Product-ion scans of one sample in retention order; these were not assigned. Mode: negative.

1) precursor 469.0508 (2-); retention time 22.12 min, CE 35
168.9927:263;
170.1373:15;
317.0534:74;
317.7210:19;
384.1930:61;
393.1930:999;
454.7387:25;
459.4710:120;
460.1313:29;
598.9008:23;
617.0331:100;
618.1156:25;
768.9385:798;
769.9491:240

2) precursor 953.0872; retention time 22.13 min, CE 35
909.0579:29;
916.9062:139;
934.7957:999

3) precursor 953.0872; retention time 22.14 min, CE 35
909.2556:11;
910.0104:22;
917.2548:40;
917.9257:134;
935.0920:223;
935.8458:999

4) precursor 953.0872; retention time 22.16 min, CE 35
767.1586:10;
908.9039:28;
916.4009:15;
917.0025:139;
934.7951:999

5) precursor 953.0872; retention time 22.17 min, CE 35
909.9802:21;
917.8024:135;
935.7823:999

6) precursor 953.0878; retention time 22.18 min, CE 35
766.9760:11;
908.9265:26;
916.9276:154;
934.7732:999

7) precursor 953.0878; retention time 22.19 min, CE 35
909.9239:24;
917.0899:35;
917.9149:148;
934.9743:295;
935.8684:999

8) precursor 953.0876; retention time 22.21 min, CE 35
909.0754:16;
916.8520:140;
934.8025:999

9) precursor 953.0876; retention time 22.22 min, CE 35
768.0829:10;
910.0599:17;
916.9820:29;
917.8265:144;
935.0427:304;
935.8245:999

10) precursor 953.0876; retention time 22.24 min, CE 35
767.0033:11;
908.9560:17;
916.8724:153;
934.7571:999

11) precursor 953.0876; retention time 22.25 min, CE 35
910.0471:13;
917.2401:14;
917.9743:120;
935.7624:999

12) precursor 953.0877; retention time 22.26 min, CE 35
617.1662:10;
767.1321:10;
909.0280:17;
916.9407:148;
934.7691:999

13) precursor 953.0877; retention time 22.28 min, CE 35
909.9775:17;
917.2510:45;
918.0219:138;
935.1657:271;
935.8828:999

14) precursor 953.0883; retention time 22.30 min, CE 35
766.9117:11;
908.9023:18;
916.4108:27;
917.0378:120;
934.7842:999

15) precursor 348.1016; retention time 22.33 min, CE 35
207.0822:999;
304.0248:852

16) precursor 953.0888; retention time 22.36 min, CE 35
908.9286:22;
916.8806:140;
934.7874:999

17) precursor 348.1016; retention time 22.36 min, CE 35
207.0073:999;
304.0289:825

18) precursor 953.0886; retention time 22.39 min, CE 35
908.8835:21;
916.8929:142;
934.7551:999

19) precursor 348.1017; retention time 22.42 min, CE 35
207.0530:999;
304.0546:843

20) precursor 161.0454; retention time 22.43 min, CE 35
59.0869:86;
71.0427:82;
83.0855:111;
85.0464:196;
87.0109:96;
88.9741:352;
97.0982:324;
99.1281:96;
101.0433:279;
112.9934:676;
125.0117:406;
131.0738:999;
132.9322:93;
143.0591:429

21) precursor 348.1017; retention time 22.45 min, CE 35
207.0334:999;
304.0859:803

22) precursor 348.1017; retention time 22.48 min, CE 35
207.0340:999;
303.9927:740

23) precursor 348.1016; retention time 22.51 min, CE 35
207.0235:999;
304.0677:857

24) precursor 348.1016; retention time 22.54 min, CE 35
207.0454:999;
304.0658:837

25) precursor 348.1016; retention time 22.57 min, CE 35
207.1245:999;
270.2081:10;
304.1170:814

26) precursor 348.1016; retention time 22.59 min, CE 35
207.0704:999;
304.0661:829

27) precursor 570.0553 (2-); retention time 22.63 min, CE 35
347.7589:27;
475.0566:197;
483.0168:464;
488.9871:357;
497.0101:277;
502.0630:36;
510.9771:999;
519.9881:40;
533.0151:74;
534.1286:29;
540.0765:21;
555.9601:110;
560.9412:89;
964.7573:94

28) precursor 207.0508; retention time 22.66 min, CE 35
74.0395:96;
134.1377:10;
160.9841:999;
163.0410:49;
173.1531:292;
189.0463:28

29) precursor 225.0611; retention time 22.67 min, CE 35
179.0515:999;
207.0205:44

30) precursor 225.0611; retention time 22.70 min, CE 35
179.0576:999;
207.1005:59

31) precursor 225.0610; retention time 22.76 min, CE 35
179.0314:999;
207.1388:57

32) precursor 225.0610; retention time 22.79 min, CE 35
178.9424:999;
207.0997:60

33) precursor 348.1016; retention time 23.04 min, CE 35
207.0325:999;
304.0740:871

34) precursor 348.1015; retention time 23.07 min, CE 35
207.1043:999;
270.1308:11;
304.0428:836

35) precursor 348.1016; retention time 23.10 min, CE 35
207.0664:999;
304.0119:839

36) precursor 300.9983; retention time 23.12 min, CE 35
157.0466:37;
184.9932:441;
200.9830:144;
212.9767:81;
229.0132:767;
230.0894:43;
240.1099:36;
245.0791:62;
255.0229:34;
257.0295:999;
258.0858:50;
272.9772:47;
284.0067:348;
285.0985:34

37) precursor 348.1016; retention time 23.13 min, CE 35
207.0234:999;
304.0583:789

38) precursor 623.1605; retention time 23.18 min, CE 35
577.0965:999

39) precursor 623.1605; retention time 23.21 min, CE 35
577.0939:999

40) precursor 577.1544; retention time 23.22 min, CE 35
269.0549:999;
311.1574:21;
371.1199:18;
413.1111:40;
431.1201:33;
457.0730:20

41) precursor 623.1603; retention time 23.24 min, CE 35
577.1050:999

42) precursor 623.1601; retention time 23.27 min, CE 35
577.1448:999

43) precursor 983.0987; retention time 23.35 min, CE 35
635.3007:383;
695.3314:254;
767.2147:281;
902.0725:310;
938.9030:193;
964.8169:999;
965.9181:311

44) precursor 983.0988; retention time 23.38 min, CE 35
347.1131:203;
517.3489:83;
637.0818:83;
755.0845:83;
830.6885:600;
867.0452:73;
879.5520:209;
938.9756:149;
960.8826:300;
965.2158:999

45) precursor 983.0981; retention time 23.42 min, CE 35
681.4036:776;
729.7758:999;
751.9760:151;
769.0544:230;
803.1771:350;
888.6832:250;
938.9175:378;
946.6389:319;
964.7052:230;
965.9871:131

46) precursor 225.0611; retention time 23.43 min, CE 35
178.9879:999;
206.9842:13

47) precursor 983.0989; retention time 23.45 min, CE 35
607.1344:238;
680.7122:164;
729.9135:999;
738.1580:176;
751.1268:459;
751.8978:187;
769.3506:210;
773.6154:355;
879.0403:581;
897.7301:198;
938.8118:254;
950.9629:392;
952.1678:221;
964.5007:518

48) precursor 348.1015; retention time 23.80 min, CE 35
207.0660:999;
304.1238:808

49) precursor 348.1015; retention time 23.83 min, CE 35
207.0267:999;
304.0109:772

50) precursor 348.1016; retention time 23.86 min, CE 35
207.0565:999;
304.0577:869

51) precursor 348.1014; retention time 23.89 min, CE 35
207.0630:999;
304.0321:867

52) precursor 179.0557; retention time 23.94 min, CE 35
59.0524:40;
71.0844:124;
87.0390:138;
89.0468:791;
100.9372:77;
113.0705:150;
117.1242:49;
118.9076:521;
125.1069:81;
130.9149:218;
135.0629:77;
143.0868:940;
148.9675:109;
161.0346:999

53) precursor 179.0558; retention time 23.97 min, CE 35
71.0855:47;
87.0556:151;
89.0129:918;
101.0923:122;
105.1281:27;
107.0689:67;
113.0112:198;
118.9796:496;
125.1063:55;
130.9790:282;
135.0987:49;
143.0167:877;
149.0438:190;
161.0284:999

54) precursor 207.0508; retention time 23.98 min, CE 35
72.0430:13;
74.0405:140;
134.1449:12;
147.0634:17;
161.0865:999;
163.0850:41;
173.1143:374;
189.1295:54

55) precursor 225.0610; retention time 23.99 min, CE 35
178.9490:999

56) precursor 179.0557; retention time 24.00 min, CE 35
86.9671:135;
89.0329:948;
101.0030:107;
106.1244:74;
106.9211:59;
113.0788:176;
117.0544:43;
119.0098:603;
131.0092:252;
134.9690:78;
143.1201:999;
149.0146:192;
159.0010:104;
161.1100:967

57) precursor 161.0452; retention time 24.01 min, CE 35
59.0367:98;
71.0936:130;
73.0409:129;
82.9711:166;
85.1028:247;
87.0852:61;
89.0858:425;
96.9938:385;
99.0875:60;
100.9713:344;
113.0641:818;
124.9619:459;
131.0223:999;
142.9917:364

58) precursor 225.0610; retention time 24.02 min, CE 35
178.9621:999

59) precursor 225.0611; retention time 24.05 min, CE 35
178.9842:999

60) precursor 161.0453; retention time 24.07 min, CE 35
59.0282:106;
70.9741:183;
73.0805:96;
83.0071:102;
85.0593:178;
89.0163:319;
97.0092:336;
101.0817:334;
112.9619:955;
115.0717:56;
124.9702:351;
130.9860:999;
133.1488:65;
143.0821:440

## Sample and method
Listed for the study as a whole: Jatropha curcas, blank sample
Instrument: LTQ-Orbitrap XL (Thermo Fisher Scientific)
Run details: isolate: KDRI2022_SE15_JC0003; dev stage: stage 3; organism: Jatropha curcas
Title: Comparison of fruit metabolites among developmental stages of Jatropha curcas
